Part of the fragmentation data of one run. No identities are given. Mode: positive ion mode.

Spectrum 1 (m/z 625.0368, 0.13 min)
#m/e,I(rel)
477.9881,4
540.0054,11
622.0289,100
623.0326,18

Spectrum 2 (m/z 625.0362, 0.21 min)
#m/e,I(rel)
477.9892,5
540.0062,13
558.0179,5
622.0294,100
623.0316,18

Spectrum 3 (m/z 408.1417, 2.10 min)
#m/e,I(rel)
138.0662,6
144.0362,12
149.0822,5
153.0410,11
166.0448,20
175.0494,13
194.0792,10
195.0575,5
195.0859,13
204.0615,20
210.0761,9
217.0690,43
223.0654,11
232.0716,84
235.0791,8
241.0763,100
269.0542,11
273.0503,8
287.0661,11
320.1057,26

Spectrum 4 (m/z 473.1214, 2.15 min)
#m/e,I(rel)
84.9599,35
195.0865,11
232.0743,6
279.0377,14
287.0752,5
297.0490,57
298.0535,7
315.0611,100
316.0599,9

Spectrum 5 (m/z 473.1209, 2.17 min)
#m/e,I(rel)
84.9598,57
102.9688,13
195.0854,26
241.0761,5
269.0564,4
279.0390,15
287.0699,6
297.0503,64
298.0500,9
315.0602,100
316.0639,11

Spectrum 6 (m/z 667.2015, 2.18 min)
#m/e,I(rel)
84.9605,6
195.0869,5
279.0396,14
297.0500,63
298.0515,7
315.0608,100
316.0629,10
473.1248,4

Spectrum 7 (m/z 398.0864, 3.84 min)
#m/e,I(rel)
110.9748,5
142.9998,6
177.0552,12
192.0456,8
193.0489,4
201.0064,11
203.0242,5
205.0490,7
207.0260,4
219.0179,18
237.0277,12
250.1059,5
287.0553,100
288.0587,11
305.0533,4
361.0240,14
379.0293,16

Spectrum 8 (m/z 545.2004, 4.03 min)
#m/e,I(rel)
120.0812,18
295.0629,10
325.0709,5
337.0730,6
379.0779,8
385.0901,5
391.0796,10
403.1037,8
409.0968,9
427.0984,6
493.1121,6
511.1220,6
545.1993,100

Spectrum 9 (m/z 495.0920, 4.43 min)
#m/e,I(rel)
123.0413,13
139.0372,6
147.0435,8
153.0182,36
191.0339,100
192.0361,12
193.0813,7
203.0350,11
288.0559,7
303.0542,5
325.0697,10
326.0706,6
343.0818,19

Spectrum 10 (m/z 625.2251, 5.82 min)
#m/e,I(rel)
477.9895,5
540.0057,14
558.0165,4
622.0288,100
623.0322,24

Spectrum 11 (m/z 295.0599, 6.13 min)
#m/e,I(rel)
119.0484,5
121.0288,2
145.0305,3
149.0228,3
167.0369,2
177.0191,12
178.0252,2
267.0715,2
295.0592,100

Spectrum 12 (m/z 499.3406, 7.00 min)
#m/e,I(rel)
104.1050,14
124.9965,5
173.1290,8
184.0726,100
185.0756,7
313.2722,7
496.3387,24
497.2867,5
497.3379,15
499.3460,10

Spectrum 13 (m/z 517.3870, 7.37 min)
#m/e,I(rel)
481.3280,4
514.3567,6
515.3664,52
517.3882,100

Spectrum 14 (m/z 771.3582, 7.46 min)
#m/e,I(rel)
509.3855,10
515.1172,11
583.2552,16
584.2417,5
771.3548,100

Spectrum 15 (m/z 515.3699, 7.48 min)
#m/e,I(rel)
512.3507,12
513.3562,100
515.3663,80

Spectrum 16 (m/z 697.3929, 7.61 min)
#m/e,I(rel)
595.3652,3
637.3734,8
638.3727,2
639.3772,2
695.4124,3
695.4655,3
697.3914,100

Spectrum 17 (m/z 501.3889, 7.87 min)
#m/e,I(rel)
463.3206,10
498.3629,6
499.3742,27
501.3932,100

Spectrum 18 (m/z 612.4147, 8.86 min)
#m/e,I(rel)
564.1609,5
612.4109,100

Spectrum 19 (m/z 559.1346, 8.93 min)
#m/e,I(rel)
559.1315,100
559.4254,5

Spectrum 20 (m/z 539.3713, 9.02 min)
#m/e,I(rel)
136.0480,1
149.0556,2
229.1548,2
230.1624,5
231.1705,5
247.1659,1
248.1739,2
249.1781,2
250.1860,1
262.1508,5
263.1576,1
271.1686,1
273.1816,5
274.1870,1
331.1879,13
332.1880,4
333.2026,4
536.2725,2
539.3711,100

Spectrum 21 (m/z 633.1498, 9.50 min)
#m/e,I(rel)
633.1489,100

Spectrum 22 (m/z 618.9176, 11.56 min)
#m/e,I(rel)
158.9651,20
195.9627,15
317.8792,22
368.9588,14
393.9756,31
415.9720,16
455.9841,22
475.9875,41
477.9917,30
540.0060,100
558.0135,29
615.5724,15
616.5855,17

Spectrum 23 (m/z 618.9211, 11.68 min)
#m/e,I(rel)
152.9639,24
173.9887,23
237.9817,41
290.9308,20
317.8786,24
331.9489,24
353.9561,20
393.9645,34
455.9951,24
475.9953,22
477.9997,41
540.0082,100
540.9958,19
558.0172,31
615.5779,26

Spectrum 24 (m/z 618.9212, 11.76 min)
#m/e,I(rel)
152.9637,14
195.9732,15
237.9775,17
368.9493,23
393.9686,19
413.9778,23
477.9876,43
540.0059,100
558.0155,43
615.5791,13
616.5845,13

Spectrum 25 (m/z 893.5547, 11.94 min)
#m/e,I(rel)
539.2411,100
540.2463,29
615.2570,21
616.2628,7
893.5560,39

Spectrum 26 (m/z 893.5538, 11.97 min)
#m/e,I(rel)
226.9539,4
539.2409,100
540.2459,41
541.2485,8
583.2438,4
615.2572,28
616.2623,9
893.5578,39

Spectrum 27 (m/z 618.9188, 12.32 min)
#m/e,I(rel)
152.9677,22
317.8740,18
331.9499,19
413.9793,15
415.9671,24
455.9872,20
475.9876,18
477.9903,30
540.0082,100
558.0175,25
615.5775,43
616.5881,46

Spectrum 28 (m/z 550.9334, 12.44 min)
#m/e,I(rel)
173.9876,100
216.0002,99

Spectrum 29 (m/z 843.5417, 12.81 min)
#m/e,I(rel)
317.8776,4
503.2442,44
504.2483,19
521.2530,10
522.2576,6
565.2441,100
566.2503,44
567.2485,6
843.5432,17

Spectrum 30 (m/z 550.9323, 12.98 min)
#m/e,I(rel)
298.3582,100

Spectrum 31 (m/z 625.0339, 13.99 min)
#m/e,I(rel)
477.9887,4
540.0065,11
622.0287,100
623.0325,18

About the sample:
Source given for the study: food metagenome
Instrument: maXis
Preparation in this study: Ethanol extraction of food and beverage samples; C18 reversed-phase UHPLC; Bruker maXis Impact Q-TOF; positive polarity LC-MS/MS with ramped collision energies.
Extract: ethanol
Material: food and beverage
Method: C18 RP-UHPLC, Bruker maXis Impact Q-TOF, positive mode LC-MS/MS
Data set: Global Foodomics dataset 3500
Tags: food
